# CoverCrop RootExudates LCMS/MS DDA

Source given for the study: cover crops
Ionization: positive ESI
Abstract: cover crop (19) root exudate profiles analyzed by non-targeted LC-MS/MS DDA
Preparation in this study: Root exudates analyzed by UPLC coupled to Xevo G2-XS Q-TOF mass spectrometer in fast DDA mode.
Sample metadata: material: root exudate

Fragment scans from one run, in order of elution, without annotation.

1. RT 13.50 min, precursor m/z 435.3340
98.9850 100
98.9917 21
274.2044 8
207.2126 5
313.1858 4
379.1690 4

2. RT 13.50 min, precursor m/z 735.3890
735.3944 100
367.3566 4
716.0065 4
180.1515 3
504.2995 3
406.3179 3
720.4315 3
717.2504 3
509.4278 2
115.0727 2

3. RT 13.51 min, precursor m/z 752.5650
227.2019 100
228.1985 7
117.0888 4

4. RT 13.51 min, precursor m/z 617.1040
283.0551 100
328.2549 52
187.1767 49
100.1128 40
327.2661 31
185.0829 29
235.2092 29
297.1020 25
345.1669 24
387.2356 24

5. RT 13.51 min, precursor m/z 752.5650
227.2016 100
228.2020 7
117.0914 7

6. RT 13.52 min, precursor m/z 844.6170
844.6129 100
327.2625 27
328.2722 9
817.5042 8
741.8024 6
516.4387 6
531.2582 6
529.2725 5
490.0155 5
328.2578 5

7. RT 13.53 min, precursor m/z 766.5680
117.0937 100
599.3542 62
407.3112 36
145.1193 31
491.3176 30
447.2908 29
146.1292 27
175.1409 27
411.2775 25
510.3976 25

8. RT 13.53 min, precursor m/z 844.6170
844.6210 100
328.2660 50
730.3865 19
528.3551 15
529.2914 15
464.3259 12
451.4187 11
783.5735 11
203.1026 9
227.1216 8

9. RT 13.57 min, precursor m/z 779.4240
779.4260 100
326.2375 7
492.4189 5
356.0801 4
776.5305 3
416.2335 3
518.2437 3
661.4335 3
610.4902 3
338.3611 3

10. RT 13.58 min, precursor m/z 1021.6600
1021.6454 100
763.4991 2
1006.2891 2
210.0407 2
495.2948 1
963.8244 1
329.2071 1
291.2139 1

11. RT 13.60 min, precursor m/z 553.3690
313.1803 100
314.1849 6
263.2050 5

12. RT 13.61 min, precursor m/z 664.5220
227.2012 100
426.3393 11
552.3586 10
228.2062 9
262.1601 8
473.0351 8
228.2146 7
231.1404 6
447.2456 6
619.4127 6
